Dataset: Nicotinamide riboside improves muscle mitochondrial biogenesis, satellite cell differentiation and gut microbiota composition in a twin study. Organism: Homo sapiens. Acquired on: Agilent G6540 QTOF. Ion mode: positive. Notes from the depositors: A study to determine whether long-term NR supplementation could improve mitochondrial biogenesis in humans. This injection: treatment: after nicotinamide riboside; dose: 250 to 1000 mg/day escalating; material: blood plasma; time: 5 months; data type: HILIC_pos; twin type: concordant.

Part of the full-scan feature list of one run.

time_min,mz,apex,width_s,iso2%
2.67,208.168,4.3e2,12,-
2.68,209.101,9.5e2,6,-
2.68,156.113,5.1e2,4,-
2.69,162.126,8.2e2,7,-
2.69,309.296,5.8e2,3,-
2.70,299.139,2.1e3,6,-
2.70,436.182,5.2e2,6,-
2.70,244.263,5.0e2,12,-
2.70,153.138,4.8e2,7,-
2.70,256.262,4.1e2,7,-
2.71,377.326,1.3e3,57,-
2.71,469.396,9.3e2,4,-
2.71,199.128,6.3e2,4,-
2.71,237.232,5.8e2,13,-
2.71,319.284,5.8e2,12,-
2.71,206.190,5.5e2,8,-
2.71,213.196,4.5e2,17,-
2.72,251.184,4.8e2,6,-
2.72,365.345,4.2e2,7,-
2.73,227.175,1.3e3,40,-
2.73,199.180,6.4e2,9,-
2.73,351.329,6.3e2,8,-
2.73,195.147,6.1e2,20,-
2.73,347.317,6.1e2,6,-
2.73,704.340,4.8e2,6,-
2.73,710.208,4.7e2,23,-
2.74,484.345,1.1e3,4,-
2.74,243.288,1.1e3,13,-
2.74,181.133,4.7e2,5,-
2.74,213.141,4.2e2,6,-
2.74,746.562,3.8e2,21,-
2.75,246.134,4.6e2,6,-
2.76,194.118,2.2e3,57,-
2.76,395.359,1.4e3,4,-
2.76,172.098,6.9e2,5,-
2.77,378.326,9.5e2,9,-
2.77,484.405,4.5e2,7,-
2.78,497.426,8.4e2,13,-
2.78,111.092,6.0e2,13,-
2.78,171.148,6.0e2,6,-
2.78,214.179,4.2e2,15,-
2.78,133.077,4.1e2,5,-
2.79,381.340,5.9e2,27,-
2.79,274.015,5.1e2,7,-
2.79,80.947,4.4e2,4,-
2.79,933.543,4.2e2,5,-
2.80,318.192,1.3e3,5,-
2.80,490.204,8.3e2,5,-
2.80,262.253,6.6e2,32,-
2.80,651.537,6.0e2,4,-
2.80,165.055,5.3e2,6,-
2.80,309.298,5.0e2,16,-
2.80,208.133,3.9e2,6,-
2.81,157.133,6.7e2,13,-
2.81,171.150,4.6e2,10,-
2.81,454.375,4.1e2,11,-
2.81,131.162,4.0e2,4,-
2.81,364.142,3.9e2,9,-
2.81,243.136,3.8e2,12,-
2.82,322.286,7.5e2,15,-
2.82,174.123,4.8e2,15,-
2.83,227.172,1.2e3,17,-
2.83,909.547,1.1e3,4,-
2.83,625.518,8.9e2,6,-
2.83,428.337,8.6e2,27,-
2.83,210.160,7.0e2,10,-
2.84,150.126,4.1e2,7,-
2.84,144.101,3.8e2,4,-
2.85,627.535,2.0e3,5,-
2.86,672.525,5.0e2,13,-
2.86,408.180,4.4e2,4,-
2.86,173.129,4.1e2,12,-
2.86,59.060,3.8e2,13,-
2.87,199.130,7.6e2,9,-
2.87,243.206,4.9e2,8,-
2.87,498.394,4.5e2,4,-
2.87,180.100,4.4e2,4,-
2.87,584.261,3.7e2,9,-
2.88,172.134,6.9e2,7,-
2.88,157.170,5.0e2,7,-
2.88,176.144,4.7e2,4,-
2.88,645.497,4.7e2,12,-
2.88,601.466,4.7e2,11,-
2.88,223.217,3.8e2,5,-
2.89,227.176,9.4e2,8,-
2.89,257.221,5.6e2,6,-
2.89,585.476,5.3e2,11,-
2.90,199.181,4.9e2,7,-
2.90,141.102,4.6e2,11,-
2.90,325.201,4.4e2,12,-
2.91,272.233,7.7e2,7,-
2.91,513.421,6.3e2,8,-
2.91,181.134,5.3e2,23,-
2.92,166.087,7.0e2,7,-
2.92,119.088,6.2e2,7,-
2.92,199.131,6.2e2,9,-
2.92,623.505,5.3e2,7,-
2.93,308.295,1.8e3,34,-
2.94,311.314,1.1e3,46,-
2.94,136.050,4.3e2,5,-
2.95,145.133,5.3e2,4,-
2.95,659.514,4.9e2,35,-
2.96,599.503,8.4e2,7,-
2.96,203.064,7.0e2,9,-
2.96,282.280,6.5e2,7,-
2.96,881.513,6.1e2,5,-
2.97,351.331,9.5e2,7,-
2.97,213.197,4.1e2,5,-
2.98,146.118,1.0e3,6,-
2.99,710.208,4.3e2,18,-
2.99,168.119,3.9e2,6,-
3.00,150.126,4.0e2,7,-
3.01,496.421,2.3e3,98,-
3.01,285.298,1.0e3,9,-
3.01,316.321,7.9e2,18,-
3.01,243.133,6.4e2,20,-
3.01,231.170,5.8e2,7,-
3.01,89.060,4.2e2,4,-
3.01,334.136,3.9e2,9,-
3.02,257.224,4.6e2,8,-
3.02,181.168,3.8e2,5,-
3.03,377.329,1.0e3,7,-
3.03,243.288,8.3e2,9,-
3.03,679.515,5.4e2,17,-
3.03,114.091,4.4e2,14,-
3.03,289.293,4.1e2,8,-
3.04,227.176,1.3e3,5,-
3.04,242.222,6.6e2,27,-
3.04,337.144,6.3e2,9,-
3.04,378.329,6.1e2,5,-
3.04,197.129,5.2e2,9,-
3.04,347.317,4.5e2,5,-
3.05,425.367,8.8e2,10,-
3.05,494.812,7.2e2,31,-
3.05,386.124,5.3e2,21,-
3.05,398.373,5.1e2,10,-
3.05,422.347,4.6e2,16,-
3.05,406.331,4.5e2,15,-
3.06,157.170,7.3e2,3,-
3.06,156.113,5.2e2,16,-
3.07,266.224,7.7e2,20,-
3.07,359.123,6.4e2,11,-
3.07,237.233,6.3e2,18,-
3.07,282.278,5.0e2,19,-
3.07,158.068,4.4e2,7,-
3.07,162.125,4.0e2,7,-
3.08,409.367,6.4e2,6,-
3.08,391.282,6.4e2,5,-
3.08,702.537,5.6e2,20,-
3.08,885.542,5.1e2,6,-
3.08,195.148,5.1e2,12,-
3.08,150.112,4.9e2,6,-
3.08,354.339,4.6e2,9,-
3.08,119.089,4.3e2,10,-
3.08,309.297,4.3e2,20,-
3.08,111.056,4.2e2,8,-
3.08,301.119,4.1e2,5,-
3.09,139.123,1.8e3,28,-
3.09,556.442,1.7e3,106,-
3.09,358.093,7.8e2,13,-
3.09,391.341,6.4e2,15,-
3.09,344.230,4.4e2,6,-
3.10,603.534,7.4e2,9,-
3.10,541.450,6.0e2,26,-
3.10,229.199,5.1e2,21,-
3.10,601.518,4.9e2,5,-
3.10,158.964,4.5e2,8,-
3.10,528.434,4.3e2,12,-
3.10,199.182,3.7e2,5,-
3.11,239.150,8.8e2,17,-
3.11,203.064,5.6e2,14,-
3.11,224.130,4.6e2,14,-
3.11,195.187,4.1e2,10,-
3.12,158.154,8.5e2,7,-
3.12,266.223,6.8e2,13,-
3.12,243.208,4.9e2,6,-
3.12,498.400,4.5e2,10,-
3.12,250.178,4.2e2,11,-
3.12,193.144,4.2e2,6,-
3.12,156.112,3.9e2,10,-
3.13,86.908,1.6e3,4,-
3.13,210.160,8.1e2,9,-
3.13,234.222,7.5e2,16,-
3.13,313.328,5.7e2,6,-
3.13,300.202,5.6e2,10,-
3.13,440.389,4.5e2,6,-
3.13,243.206,4.2e2,9,-
3.13,601.472,4.0e2,23,-
3.13,290.284,3.9e2,23,-
3.14,227.173,1.5e3,9,-
3.14,125.938,1.1e3,6,-
3.14,584.472,9.2e2,15,-
3.14,199.129,6.2e2,5,-
3.15,212.144,1.2e3,38,-
3.18,145.076,4.9e2,7,-
3.18,243.136,3.7e2,6,-
3.19,90.935,5.0e2,10,-
3.19,142.096,4.2e2,6,-
3.19,213.197,4.0e2,11,-
3.19,366.319,3.7e2,6,-
